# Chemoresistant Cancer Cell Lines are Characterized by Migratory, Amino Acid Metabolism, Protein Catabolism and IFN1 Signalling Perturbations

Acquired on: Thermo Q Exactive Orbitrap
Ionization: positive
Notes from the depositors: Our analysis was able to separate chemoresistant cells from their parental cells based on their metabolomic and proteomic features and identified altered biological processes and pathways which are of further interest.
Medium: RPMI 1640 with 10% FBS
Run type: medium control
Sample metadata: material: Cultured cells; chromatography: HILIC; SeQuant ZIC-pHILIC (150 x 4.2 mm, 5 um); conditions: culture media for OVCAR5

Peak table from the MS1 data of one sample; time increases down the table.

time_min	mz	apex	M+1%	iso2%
11.24	213.123	6.0e5	-	-
11.24	151.862	5.3e5	-	-
11.24	217.033	4.8e5	-	-
11.26	194.118	2.9e6	-	-
11.26	191.055	1.1e6	-	-
11.26	240.110	1.1e6	-	-
11.26	146.990	1.1e6	-	-
11.26	131.962	7.3e5	-	-
11.26	172.116	6.9e5	-	-
11.26	278.123	6.3e5	-	-
11.27	243.053	1.9e6	-	-
11.27	276.196	1.3e6	-	-
11.27	372.751	5.5e5	-	-
11.29	144.994	2.7e6	-	-
11.29	212.116	1.7e6	-	-
11.29	132.081	1.3e6	-	-
11.29	146.993	1.3e6	-	-
11.29	212.068	1.2e6	-	-
11.29	212.129	1.0e6	-	-
11.29	417.188	1.0e6	-	-
11.29	429.215	7.7e5	-	-
11.29	127.073	7.0e5	-	-
11.29	146.964	7.0e5	-	-
11.30	431.169	8.3e5	-	-
11.30	245.186	7.0e5	-	-
11.30	143.073	6.4e5	-	-
11.30	100.112	5.2e5	-	-
11.30	472.377	5.1e5	-	-
11.32	422.218	1.2e6	-	-
11.32	383.217	9.6e5	-	-
11.32	349.766	9.0e5	-	-
11.32	144.936	8.3e5	-	-
11.32	171.149	4.9e5	-	-
11.33	199.064	1.5e6	-	-
11.33	130.065	9.7e5	-	-
11.33	199.101	9.6e5	-	-
11.33	190.108	5.2e5	-	-
11.35	146.060	2.4e6	-	-
11.35	217.124	2.1e6	-	-
11.35	159.092	1.7e6	-	-
